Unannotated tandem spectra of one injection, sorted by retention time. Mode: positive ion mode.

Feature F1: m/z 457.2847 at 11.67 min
strong (>30%): 323.2271 397.2637
weak (<5%): 323.8574 325.2619 341.1528 379.2028 383.2072 396.1623 439.2994

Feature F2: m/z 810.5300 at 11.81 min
strong (>30%): 510.3461
medium (5-30%): 614.3391 670.4296 754.5345
weak (<5%): 511.1498 671.3867 753.8008

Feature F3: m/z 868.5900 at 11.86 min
strong (>30%): 782.8971 783.5405 808.3248 809.6296 810.6655 836.6444
medium (5-30%): 812.2022 813.2442 850.6794 851.6216

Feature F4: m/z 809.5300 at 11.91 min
strong (>30%): 509.3761 614.2775
medium (5-30%): 314.1275 321.2197 369.1840 370.1900 558.2147 670.3399
weak (<5%): 182.0329 613.2707

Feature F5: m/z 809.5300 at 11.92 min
strong (>30%): 509.4256
medium (5-30%): 614.3497 670.4419 753.5259
weak (<5%): 508.6149 510.1511 669.4611 671.4597 751.5025

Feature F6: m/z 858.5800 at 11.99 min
strong (>30%): 661.5643 721.4786 773.3297 774.2483 781.7235 798.4444 822.4041 839.2474 840.3889 841.4666

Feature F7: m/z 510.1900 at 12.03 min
strong (>30%): 237.0805 238.0810 239.0772
weak (<5%): 163.0617 311.1010 312.1029 313.0963 357.0758 461.1387

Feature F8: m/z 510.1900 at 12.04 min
strong (>30%): 461.1000
medium (5-30%): 237.0785 239.0661
weak (<5%): 238.0908 313.0814 492.4235

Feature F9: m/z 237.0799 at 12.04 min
strong (>30%): 219.1901
medium (5-30%): 104.1067 152.1931 179.1790 191.2245 193.0994 201.2036 209.0771 220.1912
weak (<5%): 125.1445

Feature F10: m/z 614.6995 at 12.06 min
strong (>30%): 524.6368 556.6329 597.5291
medium (5-30%): 415.3831 537.3830 555.1662 557.4307 558.2992 584.8908 596.6917

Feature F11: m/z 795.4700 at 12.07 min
strong (>30%): 437.2678 611.4096
medium (5-30%): 227.0684 311.2595 527.2179
weak (<5%): 127.0163 245.0948 281.2469 301.2316 401.2098

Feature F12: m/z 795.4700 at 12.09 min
strong (>30%): 737.4036
medium (5-30%): 437.2383 611.4122

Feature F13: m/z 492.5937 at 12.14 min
strong (>30%): 192.1573 433.2449 447.2433 457.3040 474.4483 475.3297
medium (5-30%): 432.2355 434.3060 460.5150 484.1501

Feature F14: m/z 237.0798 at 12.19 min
strong (>30%): 219.1769
medium (5-30%): 104.1437 109.1444 138.1631 177.1223 179.1352 191.2414 195.1615 209.2328 220.0327

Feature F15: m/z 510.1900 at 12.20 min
strong (>30%): 237.0805 238.0809 239.0770
weak (<5%): 155.0672 245.9979 329.2887 439.9192 475.0334 484.0446 492.9585

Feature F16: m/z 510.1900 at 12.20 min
strong (>30%): 461.1728
medium (5-30%): 237.0725 238.2215 239.1665 492.7287 493.5128
weak (<5%): 313.0958 424.9749 450.3487 460.3267

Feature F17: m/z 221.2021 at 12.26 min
strong (>30%): 221.1988
medium (5-30%): 175.1801 203.1930
weak (<5%): 133.1210 151.1203 163.1445 165.0490 177.1135 179.2013 204.1374

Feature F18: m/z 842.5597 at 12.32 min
strong (>30%): 242.2593 542.4094
medium (5-30%): 212.2487 245.0948 246.1011 402.2164
weak (<5%): 189.0320 241.2529 401.2103 541.4045

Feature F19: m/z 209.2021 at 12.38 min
strong (>30%): 139.1270 149.1547 166.9670 182.1879 191.1341
medium (5-30%): 113.0141 135.1554 151.0726 181.1919 192.2041

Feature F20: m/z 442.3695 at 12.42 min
strong (>30%): 313.2158 369.2289 424.2872 425.2516
medium (5-30%): 357.1076 368.3387 382.2664 383.1850 384.2512 406.4099

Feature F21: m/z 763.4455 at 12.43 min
strong (>30%): 405.2416 495.1925 763.4415
medium (5-30%): 120.9665 195.0427 374.2085 389.3071 390.3105 439.1302 510.2682

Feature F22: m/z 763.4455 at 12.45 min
strong (>30%): 705.5054
medium (5-30%): 374.2101 509.2581 510.2270 704.8250
weak (<5%): 375.2828 405.3040 703.4402 706.3292 745.5178

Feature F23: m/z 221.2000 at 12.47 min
strong (>30%): 203.1841
medium (5-30%): 123.1603 159.1365 161.1191 162.1825 163.1133 165.2048 179.2226 193.2008 204.1577

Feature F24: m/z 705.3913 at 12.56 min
strong (>30%): 405.2760
medium (5-30%): 495.2090 649.3746
weak (<5%): 195.0752 439.1580

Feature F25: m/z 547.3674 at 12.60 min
strong (>30%): 487.1753 529.3344 530.2847
medium (5-30%): 415.1563 417.2917 431.2141 471.3266 489.3336 503.2157 515.4125

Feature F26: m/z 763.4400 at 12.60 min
strong (>30%): 509.2663 510.2686 763.4419
medium (5-30%): 405.2424 495.1931
weak (<5%): 128.8480 192.8122 466.5301 637.8641 705.3934

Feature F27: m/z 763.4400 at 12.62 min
strong (>30%): 509.3372 510.3638 705.4308 745.4613
medium (5-30%): 617.5239 633.4948 678.3606 703.3337 727.6424 744.3624

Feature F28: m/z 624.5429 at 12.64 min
strong (>30%): 327.1824 467.3617
medium (5-30%): 177.1784 221.1606 273.2887 592.5349 606.4644 607.5811
weak (<5%): 133.0621 615.8047

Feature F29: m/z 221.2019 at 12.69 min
strong (>30%): 221.2043
medium (5-30%): 175.2057 203.2196
weak (<5%): 113.1334 133.1291 137.1826 161.1850 177.1878 193.2037 204.1990

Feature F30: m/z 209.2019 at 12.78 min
strong (>30%): 149.0435 167.1594 191.0973
medium (5-30%): 121.1422 124.1679 138.1129 151.1953 153.1815 163.1209 192.2224

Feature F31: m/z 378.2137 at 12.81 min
strong (>30%): 97.0652 99.0444 101.0593 131.0708 141.0924 163.8748 236.2496 291.6792

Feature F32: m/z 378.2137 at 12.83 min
strong (>30%): 360.2278 378.2182
medium (5-30%): 113.1052 141.1579 157.1471 318.3411 319.1823 343.2116 361.2365
weak (<5%): 320.2290

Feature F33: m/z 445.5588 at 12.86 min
strong (>30%): 145.0317
weak (<5%): 112.0400 117.1303 146.0168 427.2786

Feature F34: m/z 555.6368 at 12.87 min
strong (>30%): 222.1297 223.1356
medium (5-30%): 164.1015 236.1230 443.1792 490.5787 491.5851 499.2421 522.6047 523.6115

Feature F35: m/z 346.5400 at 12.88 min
strong (>30%): 97.0641 259.7455 260.1648 274.1762
medium (5-30%): 96.0988 102.8625

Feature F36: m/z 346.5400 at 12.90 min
strong (>30%): 329.2532
medium (5-30%): 123.0947 271.2111 283.2928 287.0348 288.1783 289.1815 301.2459 311.2017 330.1949

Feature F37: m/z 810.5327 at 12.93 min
strong (>30%): 510.3831 614.2785 670.3408
medium (5-30%): 314.1279 322.2261 369.1846 370.1904 558.2156
weak (<5%): 509.3789 615.2839

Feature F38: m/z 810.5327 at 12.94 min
strong (>30%): 510.4211 754.4487
medium (5-30%): 509.7604 614.3027 670.3577
weak (<5%): 511.1521 671.3467

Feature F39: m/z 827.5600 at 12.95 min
strong (>30%): 810.6161
medium (5-30%): 697.4523 809.7135
weak (<5%): 551.2828 729.4973 739.4131 742.1259 743.1113 753.6265 769.4882

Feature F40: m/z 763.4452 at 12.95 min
strong (>30%): 439.1295 495.1925 579.3829
medium (5-30%): 120.9666 369.1842 402.2398 403.2433 482.2376 580.3859 763.4399

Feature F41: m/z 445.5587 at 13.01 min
strong (>30%): 145.0998
weak (<5%): 112.1134 146.1258 427.3900 429.1333

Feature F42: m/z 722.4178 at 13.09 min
strong (>30%): 133.0863 247.2060 291.2339
medium (5-30%): 111.0393 113.9082 261.9757 277.1408 284.1740 327.9568 646.0106

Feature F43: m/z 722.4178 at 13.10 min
strong (>30%): 705.4666
medium (5-30%): 637.2377 662.4536 663.4282 664.4337 704.0637
weak (<5%): 638.1725 659.2294 661.6997 692.3272

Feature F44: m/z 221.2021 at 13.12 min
strong (>30%): 221.2018
medium (5-30%): 203.1524
weak (<5%): 161.2083 163.1481 165.1076 175.1523 176.9769 179.1893 193.2237 204.1980

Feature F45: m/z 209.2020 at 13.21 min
strong (>30%): 149.0165 166.9379 182.1683 191.0629
medium (5-30%): 139.1484 151.1048 152.1855 153.1835 181.1874 192.0669

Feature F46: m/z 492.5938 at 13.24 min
strong (>30%): 492.0233 492.6888

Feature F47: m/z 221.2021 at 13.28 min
strong (>30%): 203.1343
medium (5-30%): 99.0555 133.1499 161.1774 165.1467 179.1301 185.2060 189.1168 204.1836
weak (<5%): 111.1520

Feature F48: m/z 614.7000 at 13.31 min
strong (>30%): 492.5941
medium (5-30%): 133.0864 180.0965 227.2011
weak (<5%): 266.0037 524.6192

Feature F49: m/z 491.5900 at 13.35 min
strong (>30%): 491.5881
weak (<5%): 192.0966

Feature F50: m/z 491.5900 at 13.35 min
strong (>30%): 192.1364 473.3118

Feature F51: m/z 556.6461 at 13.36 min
strong (>30%): 164.1015 191.1125
medium (5-30%): 159.0864 180.0964 192.0966 192.1188 492.5944 524.6213
weak (<5%): 133.0864 165.1071

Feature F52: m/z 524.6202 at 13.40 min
strong (>30%): 164.1015 191.1127 192.1187
medium (5-30%): 159.0863 192.0968 224.1454 492.5944
weak (<5%): 165.1071 170.1313 524.6198

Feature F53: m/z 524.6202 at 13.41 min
strong (>30%): 164.1103
medium (5-30%): 149.0965 191.1037 192.1319 491.7068 493.2526
weak (<5%): 165.1374 224.1447 465.5237 507.3617

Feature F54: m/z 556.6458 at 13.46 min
strong (>30%): 164.1013 191.1124
medium (5-30%): 159.0861 165.1070 180.0963 192.0964 192.1185 492.5940 524.6201
weak (<5%): 224.1449

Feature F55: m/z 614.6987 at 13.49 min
strong (>30%): 556.6887 597.4990
medium (5-30%): 415.2391 524.6829 582.7217 596.5626
weak (<5%): 555.4125 558.1739 559.3233 584.6666

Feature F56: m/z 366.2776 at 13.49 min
strong (>30%): 121.0271 211.1939
medium (5-30%): 89.0598 229.2218 348.2730
weak (<5%): 191.2097 193.1890 281.1216 349.2583

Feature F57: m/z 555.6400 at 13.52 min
strong (>30%): 164.1014 191.1124 491.5880
medium (5-30%): 159.0862 163.0952 180.0964 190.1060 192.0965 192.1186 523.6137

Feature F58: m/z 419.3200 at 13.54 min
strong (>30%): 149.0239
weak (<5%): 167.0352

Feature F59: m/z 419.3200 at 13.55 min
strong (>30%): 127.1150 275.1088 293.1535
medium (5-30%): 71.0873 85.1181 141.1536 149.0187 261.1053 289.1245 401.2655

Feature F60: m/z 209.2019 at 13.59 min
strong (>30%): 149.0575 167.0728 182.2272 191.1121
medium (5-30%): 124.0925 139.1822 151.0767 152.1390 163.1466 181.1812

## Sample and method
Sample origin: Homo sapiens
MS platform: LTQ Velos ETD
Clinical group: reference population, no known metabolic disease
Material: cerebrospinal fluid
Method: LC-MS/MS lipidomics, positive mode
Project: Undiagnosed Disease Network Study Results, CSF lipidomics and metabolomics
